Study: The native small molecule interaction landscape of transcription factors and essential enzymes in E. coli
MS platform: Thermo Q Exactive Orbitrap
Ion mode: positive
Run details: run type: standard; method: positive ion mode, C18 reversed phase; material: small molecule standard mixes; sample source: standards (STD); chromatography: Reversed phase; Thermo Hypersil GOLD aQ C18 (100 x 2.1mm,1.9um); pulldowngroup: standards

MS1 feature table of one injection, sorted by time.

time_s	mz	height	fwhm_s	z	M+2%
214	167.115	3.0e4	14	-	-
215	450.300	1.3e5	6	-	-
215	473.316	8.2e4	4	-	-
215	313.073	6.7e4	11	-	-
215	249.111	5.6e4	15	-	-
215	250.934	3.9e4	15	-	-
215	280.927	3.8e4	15	-	-
215	236.977	3.3e4	14	-	-
215	299.294	3.3e4	11	-	-
215	162.989	3.2e4	15	-	-
215	202.895	3.2e4	9	-	-
216	415.393	2.2e5	10	-	-
216	279.033	1.5e5	8	-	-
216	181.122	1.4e5	5	-	-
216	378.960	1.1e5	7	-	-
216	267.120	8.3e4	8	-	-
216	295.990	7.4e4	4	-	-
216	288.867	6.2e4	115	-	-
216	185.005	6.1e4	8	-	-
216	182.940	6.0e4	10	-	-
216	259.062	5.6e4	10	-	-
216	329.176	5.1e4	9	-	-
216	263.062	4.5e4	7	-	-
216	323.915	4.4e4	41	-	-
216	253.104	4.4e4	5	-	-
216	266.872	3.9e4	14	-	-
216	174.900	3.7e4	14	-	-
216	262.983	3.4e4	10	-	-
216	266.959	3.3e4	14	-	-
217	244.867	1.2e5	9	-	-
217	296.844	1.2e5	9	-	-
217	400.143	1.1e5	6	-	-
217	275.039	1.0e5	9	-	-
217	312.105	9.7e4	7	-	-
217	310.860	7.6e4	8	-	-
217	355.146	6.8e4	5	-	-
217	311.093	6.7e4	5	-	-
217	278.928	6.6e4	12	-	-
217	161.059	6.5e4	7	-	-
217	482.403	6.1e4	18	-	-
217	178.872	5.0e4	7	-	-
217	304.905	4.9e4	6	-	-
217	306.869	4.9e4	15	-	-
217	263.902	4.7e4	9	-	-
217	263.088	4.6e4	5	-	-
217	245.051	4.4e4	4	-	-
217	324.892	4.1e4	15	-	-
217	366.834	4.1e4	10	-	-
217	381.189	4.0e4	19	-	-
217	213.959	4.0e4	6	-	-
217	212.870	3.1e4	16	-	-
218	150.037	2.3e5	4	-	-
218	173.961	2.3e5	14	-	-
218	431.165	1.5e5	8	-	-
218	310.089	1.5e5	6	-	-
218	413.153	1.1e5	6	-	-
218	191.039	9.4e4	6	-	-
218	236.833	8.5e4	8	-	-
218	268.859	6.8e4	10	-	-
218	261.131	6.5e4	16	-	-
218	206.190	6.1e4	8	-	-
218	414.159	5.4e4	7	-	-
218	199.021	5.0e4	9	-	-
218	542.993	4.6e4	8	-	-
218	281.165	4.1e4	6	-	-
218	313.108	3.9e4	8	-	-
218	203.989	3.5e4	7	-	-
218	185.117	3.4e4	8	-	-
218	168.917	3.2e4	8	-	-
218	219.876	2.9e4	16	-	-
219	214.089	2.9e5	7	-	-
219	453.123	1.8e5	6	-	-
219	332.025	1.4e5	4	-	-
219	437.149	1.3e5	4	-	-
219	165.051	5.5e4	10	-	-
219	358.862	5.4e4	62	-	-
219	281.137	5.3e4	23	-	-
219	300.886	4.7e4	15	-	-
219	383.188	4.3e4	14	-	-
219	158.027	4.0e4	4	-	-
219	349.811	3.7e4	25	-	-
219	355.083	3.3e4	12	-	-
219	180.843	3.0e4	5	-	-
220	259.117	5.4e4	20	-	-
220	256.100	4.5e4	6	-	-
220	225.132	4.4e4	35	-	-
220	238.872	3.6e4	14	-	-
220	312.860	3.6e4	13	-	-
221	481.399	1.8e5	16	-	-
221	464.372	5.1e4	18	-	-
221	224.951	3.7e4	14	-	-
221	239.127	2.8e4	4	-	-
222	465.119	2.6e5	7	1	-
222	519.036	1.1e5	7	-	-
222	373.001	7.4e4	5	-	-
222	154.956	4.3e4	25	-	-
222	525.004	3.8e4	12	-	-
222	267.268	3.2e4	12	-	-
223	365.059	2.1e5	5	-	-
223	294.112	1.7e5	4	-	-
223	162.068	1.3e5	4	-	-
224	282.112	3.0e5	5	-	-
224	227.118	1.9e5	4	-	-
224	287.055	1.5e5	9	-	-
224	338.196	1.5e5	5	1	-
224	327.134	8.4e4	5	-	-
224	217.105	8.2e4	69	-	-
224	310.201	8.0e4	4	-	-
224	403.012	6.2e4	8	-	-
224	247.169	6.0e4	46	-	-
224	379.102	5.7e4	6	-	-
224	177.091	4.1e4	21	-	-
224	211.097	4.0e4	8	-	-
224	351.179	3.3e4	19	-	-
225	515.045	3.8e5	4	-	-
225	192.138	3.7e5	5	-	-
225	364.940	3.5e5	5	-	-
225	366.979	3.4e5	5	-	-
225	271.112	3.2e5	5	-	-
225	257.096	3.2e5	5	-	-
225	282.055	3.2e5	5	-	-
225	257.069	2.9e5	5	-	-
225	299.063	2.9e5	5	-	-
225	271.085	2.8e5	4	-	-
225	221.011	2.7e5	5	-	-
225	380.956	2.6e5	5	-	-
225	317.065	2.6e5	6	-	-
225	285.091	2.5e5	5	-	-
225	329.050	2.5e5	5	-	-
225	375.038	2.5e5	5	-	-
225	267.081	2.4e5	5	-	-
225	351.144	2.3e5	3	-	-
225	491.001	2.2e5	3	-	-
225	255.108	2.2e5	5	-	-
225	392.976	2.2e5	5	-	-
225	256.984	2.1e5	5	-	-
225	247.005	2.0e5	5	-	-
225	483.018	2.0e5	4	-	-
225	324.066	1.9e5	5	-	-
225	187.073	1.8e5	5	-	-
225	359.066	1.6e5	3	-	-
225	297.042	1.6e5	5	-	-
225	221.048	1.5e5	4	-	-
225	357.021	1.5e5	5	-	-
225	442.954	1.3e5	5	-	-
225	412.998	1.3e5	5	-	-
225	300.066	1.3e5	4	-	-
225	291.070	1.3e5	5	-	-
225	281.069	1.2e5	5	-	-
225	233.066	1.2e5	4	-	-
225	178.979	1.2e5	5	-	-
225	207.047	1.2e5	5	-	-
225	223.006	1.2e5	5	-	-
225	399.991	1.1e5	5	-	-
225	205.031	1.1e5	5	-	-
225	296.071	1.1e5	5	-	-
225	264.018	1.0e5	5	-	-
225	193.031	9.6e4	5	-	-
225	377.949	9.1e4	5	-	-
225	304.144	8.9e4	4	-	-
225	305.086	8.7e4	4	-	-
225	371.037	8.6e4	5	-	-
225	482.912	8.6e4	5	-	-
225	353.127	8.6e4	4	-	-
225	219.010	8.5e4	5	-	-
225	192.995	8.5e4	5	-	-
225	492.997	8.5e4	7	-	-
225	435.147	8.0e4	4	-	-
225	394.971	7.9e4	5	-	-
225	295.063	7.8e4	4	-	-
225	191.015	7.7e4	4	-	-
225	241.037	7.3e4	4	-	-
225	401.071	7.1e4	26	-	-
225	391.965	6.9e4	4	-	-
225	331.078	6.8e4	4	-	-
225	233.026	6.6e4	4	-	-
225	404.174	6.5e4	4	-	-
225	325.074	6.4e4	8	-	-
225	351.001	6.4e4	5	-	-
225	194.974	6.3e4	5	-	-
225	421.130	6.3e4	4	-	-
225	268.050	6.2e4	4	-	-
225	311.058	6.1e4	7	-	-
225	345.106	5.6e4	30	-	-
225	356.949	5.5e4	5	-	-
225	507.012	5.1e4	7	-	-
225	343.005	4.5e4	4	-	-
225	459.003	4.0e4	4	-	-
225	494.898	3.9e4	4	-	-
225	341.196	3.1e4	9	-	-
225	243.032	3.0e4	6	-	-
226	252.243	3.4e5	5	1	-
226	372.922	2.6e5	6	1	35
226	267.090	9.7e4	4	-	-
226	386.937	9.2e4	6	-	-
226	343.084	9.1e4	7	-	-
226	309.042	5.7e4	8	-	-
226	379.084	5.3e4	6	-	-
226	322.952	4.6e4	71	-	-
226	241.016	4.0e4	10	-	-
